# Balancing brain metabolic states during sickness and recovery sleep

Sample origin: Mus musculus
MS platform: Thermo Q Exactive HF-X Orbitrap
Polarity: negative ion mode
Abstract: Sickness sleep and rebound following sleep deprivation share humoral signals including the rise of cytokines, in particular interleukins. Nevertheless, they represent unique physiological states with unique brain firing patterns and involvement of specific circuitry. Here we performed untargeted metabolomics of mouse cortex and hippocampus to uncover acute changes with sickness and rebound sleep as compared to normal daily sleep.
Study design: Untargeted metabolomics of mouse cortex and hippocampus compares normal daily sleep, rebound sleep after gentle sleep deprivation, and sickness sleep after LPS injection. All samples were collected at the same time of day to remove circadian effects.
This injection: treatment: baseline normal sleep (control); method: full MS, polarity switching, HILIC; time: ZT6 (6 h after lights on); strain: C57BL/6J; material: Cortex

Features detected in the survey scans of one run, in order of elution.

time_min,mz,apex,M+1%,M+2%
9.83,853.0531,5.6e5,27,-
9.83,290.9676,3.8e5,-,-
9.83,601.9867,3.6e5,-,-
9.83,106.5078,3.1e5,-,-
9.84,73.0294,1.9e6,-,-
9.84,774.0704,6.0e5,24,-
9.84,106.5066,4.3e5,-,-
9.84,369.0217,3.4e5,-,-
9.84,589.0236,3.0e5,-,-
9.86,138.0196,3.7e6,-,-
9.86,173.0162,1.3e6,16,-
9.86,217.9891,4.0e5,-,-
9.86,233.0778,3.5e5,-,-
9.88,135.0299,4.3e6,5,-
9.88,237.9886,2.4e6,-,-
9.88,145.0142,2.3e6,5,-
9.88,281.0308,2.1e6,-,-
9.88,101.0243,1.2e6,-,-
9.88,488.0589,6.1e5,-,-
9.88,176.9355,5.6e5,-,-
9.88,170.9969,4.6e5,-,-
9.88,303.0127,4.3e5,-,-
9.88,103.9989,3.6e5,-,-
9.90,229.0118,2.7e6,4,-
9.90,73.0294,1.9e6,-,-
9.90,445.0167,1.7e6,-,-
9.90,89.0244,9.2e5,-,-
9.90,102.0560,6.5e5,-,-
9.90,259.9706,5.6e5,-,-
9.90,297.9554,4.1e5,-,-
9.92,93.0345,4.1e6,-,-
9.92,171.1390,1.5e6,-,-
9.92,158.9251,8.7e5,-,-
9.92,93.0012,7.9e5,-,-
9.92,326.9887,5.1e5,-,-
9.92,219.9781,4.8e5,-,-
9.92,523.9989,4.5e5,-,-
9.94,179.0560,4.0e6,-,-
9.94,138.0196,3.4e6,-,-
9.94,98.9737,1.8e6,-,-
9.94,196.8947,1.7e6,-,-
9.94,335.9656,7.9e5,-,-
9.94,457.8883,6.6e5,-,-
9.94,770.9161,3.2e5,-,-
9.94,672.9392,3.2e5,-,-
9.94,555.8652,3.1e5,-,-
9.94,574.9618,3.1e5,-,-
9.96,84.0090,1.5e6,-,-
9.96,433.9424,6.2e5,-,-
9.98,531.9196,9.3e5,-,-
9.98,629.8968,5.5e5,-,-
9.98,727.8740,3.5e5,-,-
9.99,176.9170,5.6e5,-,-
10.01,488.8773,1.8e6,-,-
10.01,80.9632,9.4e5,-,-
10.01,586.8544,9.1e5,-,-
10.01,96.6920,5.8e5,-,-
10.01,97.2481,5.5e5,-,-
10.01,179.0532,4.9e5,-,-
10.01,73.2317,3.9e5,-,-
10.01,684.8316,3.0e5,-,-
10.03,156.9460,2.8e6,-,-
10.03,87.0087,1.1e6,-,-
10.03,294.9275,1.0e6,-,-
10.03,97.9736,7.5e5,-,-
10.05,322.0444,4.1e6,11,-
10.05,161.0454,2.1e6,6,-
10.05,78.9602,1.1e6,-,-
10.05,333.0592,6.7e5,-,-
10.05,194.9534,5.6e5,-,-
10.05,106.0409,5.1e5,-,-
10.05,141.0192,3.9e5,-,-
10.05,73.2324,2.9e5,-,-
10.07,138.0195,3.3e6,-,-
10.07,277.0328,2.0e6,8,-
10.07,194.9519,1.4e6,-,-
10.07,420.0215,8.6e5,-,-
10.07,125.0243,7.6e5,-,-
10.07,634.7453,3.5e5,-,-
10.09,610.8000,1.3e6,-,-
10.09,398.8860,1.3e6,-,-
10.09,202.9322,4.5e5,-,-
10.09,93.0177,3.5e5,-,-
10.09,397.8896,3.3e5,-,-
10.09,496.8630,3.2e5,-,-
10.12,101.0607,4.3e6,-,-
10.12,219.1753,3.4e6,-,-
10.12,316.8688,1.4e6,-,-
10.12,370.9103,5.7e5,-,-
10.12,298.8583,5.3e5,-,-
10.12,135.0451,3.2e5,-,-
10.12,198.9178,3.0e5,-,-
10.14,84.0090,1.6e6,-,-
10.14,133.0014,1.4e6,-,-
10.14,133.0257,9.3e5,13,-
10.14,478.9216,3.3e5,-,-
10.14,652.7562,3.3e5,-,-
10.14,72.9930,2.8e5,-,-
10.16,143.1076,3.1e6,-,-
10.16,314.9053,1.2e6,-,-
10.16,199.1703,8.4e5,-,-
10.16,71.0137,6.0e5,-,-
10.16,436.8278,4.3e5,-,-
10.16,133.0040,3.5e5,-,-
10.16,237.9805,3.1e5,-,-
10.18,135.0183,3.2e6,-,-
10.18,89.0243,2.8e6,-,-
10.18,133.0264,2.5e6,5,-
10.18,275.0216,2.2e6,7,-
10.18,216.9283,1.7e6,-,-
10.18,356.9992,1.3e6,11,-
10.18,238.9769,1.1e6,-,-
10.18,133.0093,9.3e5,-,-
10.18,133.0196,4.2e5,-,-
10.20,87.0451,3.2e6,-,-
10.20,133.0110,2.2e6,-,-
10.20,230.9910,1.9e6,-,-
10.20,133.0025,1.4e6,-,-
10.20,133.0182,9.2e5,-,-
10.20,308.0574,8.4e5,-,-
10.20,394.8559,8.3e5,-,-
10.20,412.8822,8.0e5,-,-
10.20,231.1349,5.0e5,-,-
10.20,274.0251,4.5e5,-,-
10.20,133.0071,4.3e5,-,-
10.20,132.9858,3.3e5,-,-
10.22,157.1232,4.3e6,-,-
10.22,138.0195,3.7e6,-,-
10.22,133.0015,2.2e6,-,-
10.22,133.0273,1.7e6,7,-
10.22,560.1405,9.0e5,18,-
10.22,72.9930,3.6e5,-,-
10.22,133.4620,3.1e5,-,-
10.22,133.0216,2.9e5,-,-
10.24,89.0244,2.7e6,-,-
10.26,221.0601,1.1e6,10,-
10.31,189.0516,4.3e5,-,-
10.35,334.8796,2.2e6,-,-
10.35,289.0330,1.2e6,8,-
10.35,168.9907,8.1e5,-,-
10.35,115.0400,7.6e5,-,-
10.35,207.0145,7.0e5,-,-
10.37,135.0298,3.0e6,4,3
10.37,236.9027,1.2e6,-,-
10.37,535.0375,3.1e5,-,-
10.39,115.0764,4.4e6,-,-
10.39,254.9133,2.7e6,-,-
10.39,319.0434,1.2e6,9,-
10.39,392.8925,3.0e5,-,-
10.41,157.1233,4.1e6,-,-
10.41,101.0607,3.9e6,-,-
10.41,156.9460,3.7e6,-,-
10.41,196.8948,1.2e6,-,-
10.41,205.0353,7.0e5,7,-
10.41,265.1478,3.8e5,-,-
10.41,394.8464,3.1e5,-,-
10.41,105.9359,3.0e5,-,-
10.43,101.0243,6.8e5,-,-
10.43,152.9862,6.1e5,-,-
10.45,282.0202,8.5e5,19,-
10.45,685.0075,2.7e5,-,-
10.46,93.0345,3.9e6,-,-
10.48,129.0920,2.4e6,-,-
10.48,80.9746,7.3e5,-,-
10.48,289.1154,3.7e5,-,-
10.48,217.9625,3.1e5,-,-
10.50,101.0607,4.1e6,-,-
10.50,121.0294,4.1e6,-,-
10.50,73.0294,1.9e6,-,-
10.50,171.1390,1.5e6,-,-
10.50,93.0013,8.3e5,-,-
10.50,152.0352,6.9e5,-,-
10.50,241.0119,5.4e5,-,-
10.50,426.0223,3.3e5,-,-
10.52,143.1076,3.1e6,-,-
10.52,134.0471,9.7e5,-,-
10.52,115.0400,7.4e5,-,-
10.54,429.0876,2.3e6,10,9
10.54,147.0298,3.5e5,-,-
10.56,180.5217,1.4e6,-,-
10.56,460.0278,1.3e6,10,-
10.56,725.1099,5.3e5,18,-
10.56,482.0096,4.2e5,-,-
10.56,363.0480,3.9e5,-,-
10.56,425.0808,3.7e5,-,-
10.58,538.0149,9.8e5,15,-
10.58,536.0691,4.9e5,-,-
10.58,384.0327,3.9e5,15,-
10.62,89.0244,9.4e5,-,-
10.62,134.0471,8.8e5,-,-
10.63,194.9465,4.4e6,-,-
10.63,241.0595,9.3e5,7,-
10.63,314.8802,5.5e5,-,-
10.63,252.9243,3.1e5,-,-
10.65,115.0400,8.1e5,-,-
10.65,96.9602,6.8e5,-,-
10.65,96.9772,4.4e5,-,-
10.65,170.9969,3.9e5,-,-
10.67,174.9471,1.7e6,-,-
10.67,356.9994,1.6e6,8,3
10.67,196.8948,1.2e6,-,-
10.67,116.9284,7.5e5,-,-
10.67,742.0696,3.6e5,28,-
10.67,378.9812,3.0e5,-,-
10.67,140.0117,3.0e5,-,-
10.69,275.0885,1.8e6,11,-
10.69,194.9058,6.8e5,-,-
10.69,416.9661,4.4e5,-,-
10.69,519.0523,4.1e5,-,-
10.69,336.9998,3.3e5,-,-
10.71,73.0295,1.9e6,-,-
10.71,313.0040,3.1e5,-,-
10.73,101.0607,3.8e6,-,-
10.73,165.0404,2.2e6,-,-
10.73,314.8897,1.7e6,-,-
10.73,294.9154,5.4e5,-,-
10.73,202.9879,5.0e5,-,-
10.73,147.0298,3.8e5,-,-
10.75,401.0601,2.5e6,10,-
10.75,209.0302,1.8e6,-,-
10.75,272.9336,1.7e6,-,-
10.75,234.9234,1.6e6,-,-
10.75,434.9863,1.6e6,9,-
10.75,86.9744,1.6e6,-,-
10.75,134.0471,8.9e5,-,-
10.75,151.0398,6.8e5,-,-
10.75,563.1136,5.8e5,-,-
10.75,401.0509,4.9e5,-,-
10.75,252.9340,4.5e5,-,-
10.75,96.0090,4.3e5,-,-
10.75,402.0109,4.0e5,-,-
10.75,149.0091,2.9e5,-,-
10.77,184.9856,2.9e6,-,-
10.77,176.9607,1.9e6,-,-
10.77,374.8661,7.8e5,-,-
10.77,358.9065,7.4e5,-,-
10.77,372.9022,6.9e5,-,-
10.77,135.9450,6.2e5,-,-
10.77,489.0764,5.1e5,-,-
10.78,274.8819,2.8e6,-,-
10.78,151.0380,2.4e6,15,-
10.78,448.8977,8.6e5,-,-
10.78,275.8819,4.7e5,-,-
10.78,234.9359,2.9e5,-,-
10.82,76.9790,7.1e5,-,-
10.84,106.9646,3.3e6,-,-
10.84,174.9483,3.1e6,-,-
10.84,174.9472,3.0e6,-,-
10.84,185.9414,2.8e6,-,-
10.84,350.8690,2.6e6,-,-
10.84,174.9686,2.4e6,-,-
10.84,86.9804,1.3e6,-,-
10.84,94.9831,9.7e5,-,-
10.84,216.9341,9.3e5,-,-
10.84,373.8909,8.1e5,-,-
10.84,879.3153,6.5e5,133,-
10.84,249.8846,5.4e5,-,-
10.86,878.8140,4.0e6,21,-
10.86,173.9490,4.0e6,45,-
10.86,548.8544,2.9e6,-,-
10.86,790.8318,2.7e6,-,-
10.86,138.9354,2.1e6,-,-
10.86,205.9385,1.8e6,-,-
10.86,175.6325,1.7e6,-,-
10.86,80.9632,7.3e5,-,-
10.86,201.4125,7.1e5,-,-
10.86,131.7225,7.1e5,-,-
10.86,403.8319,6.2e5,-,-
10.86,155.9382,6.1e5,-,-
10.88,87.4762,3.8e6,-,-
10.88,87.7320,3.6e6,-,-
10.88,374.8873,7.8e5,-,-
10.88,407.8382,6.4e5,-,-
10.88,238.9472,4.9e5,-,-
10.90,966.7963,2.0e6,-,-
10.90,196.9149,1.3e6,-,-
10.90,724.8185,9.6e5,-,-
10.90,156.9388,9.1e5,-,-
10.90,131.7240,6.6e5,-,-
10.90,726.8088,6.1e5,-,-
10.91,156.9626,3.2e6,-,-
10.91,156.9309,2.9e6,-,-
10.91,156.9510,1.9e6,-,-
10.91,350.9369,1.4e6,-,-
10.91,86.9767,1.2e6,-,-
10.91,550.8426,1.1e6,-,-
10.91,215.9373,8.4e5,-,-
10.91,394.8369,5.7e5,-,-
10.93,174.9439,3.4e6,-,-
10.93,129.0920,3.1e6,-,-
10.93,286.8966,8.5e5,-,-
10.93,165.0192,5.3e5,-,-
10.93,190.9286,5.1e5,-,-
10.93,350.8842,4.0e5,-,-
10.95,350.9759,2.0e6,-,-
10.95,174.9151,1.9e6,-,-
10.95,174.9667,1.8e6,-,-
10.99,102.0560,5.7e5,-,-
11.01,101.0243,7.1e5,-,-
11.03,703.8525,3.8e5,-,-
11.03,124.0403,3.2e5,-,-
11.04,116.9641,4.8e5,-,-
11.06,353.0044,5.6e5,-,-
11.06,879.8158,5.0e5,-,-
11.06,156.0303,2.8e5,-,-
11.08,96.9600,4.4e6,-,-
11.08,88.9880,2.5e6,-,-
11.10,129.0192,9.0e5,-,-
11.10,234.9357,6.6e5,-,-
11.10,94.0378,4.1e5,-,-
11.12,84.0090,2.2e6,-,-
11.12,173.0092,1.5e6,-,-
11.12,158.1265,5.6e5,-,-
11.12,111.0087,3.3e5,-,-
11.14,138.9706,4.0e6,-,-
11.14,188.9534,6.9e5,-,-
11.14,342.9389,5.0e5,-,-
11.14,314.9347,3.8e5,-,-
11.14,448.8972,3.7e5,-,-
11.16,273.9277,7.1e5,-,-
11.16,112.9855,7.0e5,-,-
11.16,967.7976,4.0e5,-,-
11.17,216.9252,5.7e5,-,-
11.17,144.1110,4.3e5,-,-
11.19,274.9283,9.7e5,-,-
11.19,98.9558,8.9e5,-,-
11.19,68.2319,4.9e5,-,-
11.19,98.0247,3.7e5,-,-
11.19,254.9135,3.7e5,-,-
11.19,68.2324,3.6e5,-,-
11.19,791.3331,2.9e5,-,-
11.21,214.9366,3.4e6,-,-
11.21,274.9199,2.6e6,-,-
11.21,448.8881,2.4e6,-,-
11.21,196.9232,6.5e5,-,-
11.21,103.9988,2.9e5,-,-
11.23,273.9235,4.4e5,-,-
11.25,272.9331,5.1e5,-,-
11.25,102.0641,3.3e5,-,-
11.27,115.0763,4.4e6,-,-
11.27,275.0174,1.4e6,-,-
11.27,350.9087,7.7e5,-,-
11.27,450.9814,6.9e5,-,-
11.27,174.9159,6.4e5,-,-
11.27,156.9630,6.2e5,-,-
11.27,791.8333,3.8e5,-,-
11.27,372.9846,2.9e5,-,-
11.29,138.0195,3.8e6,-,-
11.29,143.1076,3.4e6,-,-
11.29,112.0403,2.8e5,-,-
11.31,101.0607,4.1e6,-,-
11.31,174.9742,3.4e6,-,-
11.31,442.0170,1.7e6,11,-
11.31,132.0301,2.8e5,-,-
11.34,352.8998,8.3e5,-,-
11.34,350.9369,3.7e5,-,-
11.36,84.0090,1.9e6,-,-
11.36,96.9773,3.1e5,-,-
11.38,121.0294,4.3e6,-,-
11.38,192.0230,4.0e6,-,-
11.38,138.0195,3.7e6,-,-
11.38,143.1076,3.4e6,-,-
11.38,111.0087,3.0e6,-,-
11.38,109.0406,3.7e5,-,-
11.40,166.9936,1.5e6,-,-
11.40,174.9441,1.1e6,-,-
11.40,93.0012,1.1e6,-,-
11.40,191.0239,3.3e5,-,-
11.42,234.9358,8.7e5,-,-
11.42,191.0248,5.5e5,-,-
11.44,156.9428,8.9e5,-,-
11.44,173.0092,3.6e5,-,-
11.45,143.1076,3.2e6,-,-
11.45,174.9736,1.7e6,-,-
11.45,366.9835,1.4e6,-,-
11.45,193.0238,1.2e6,-,-
11.45,87.0087,4.9e5,-,-
11.45,147.0298,3.9e5,-,-
11.45,154.9656,3.1e5,-,-
11.45,604.0700,2.8e5,-,-
11.47,219.1753,3.4e6,-,-
11.47,129.0192,6.6e5,-,-
11.47,85.0294,5.8e5,-,-
11.47,117.0192,4.6e5,-,-
11.47,724.8184,3.0e5,-,-
11.49,174.9985,5.5e5,-,-
11.51,138.0195,3.6e6,-,-
11.51,168.9907,2.8e6,-,-
11.55,168.9907,4.0e6,-,-
11.55,514.9527,1.8e6,11,-
11.55,156.9421,1.0e6,-,-
11.57,305.8753,7.7e5,33,37
11.57,217.8933,5.0e5,-,-
11.57,612.7583,3.9e5,-,-
11.58,205.0352,2.3e6,6,-
11.58,89.0244,1.2e6,-,-
11.58,254.9230,4.9e5,-,-
11.60,96.9695,3.8e6,-,-
11.60,314.8995,3.6e6,-,-
11.60,156.9428,1.0e6,-,-
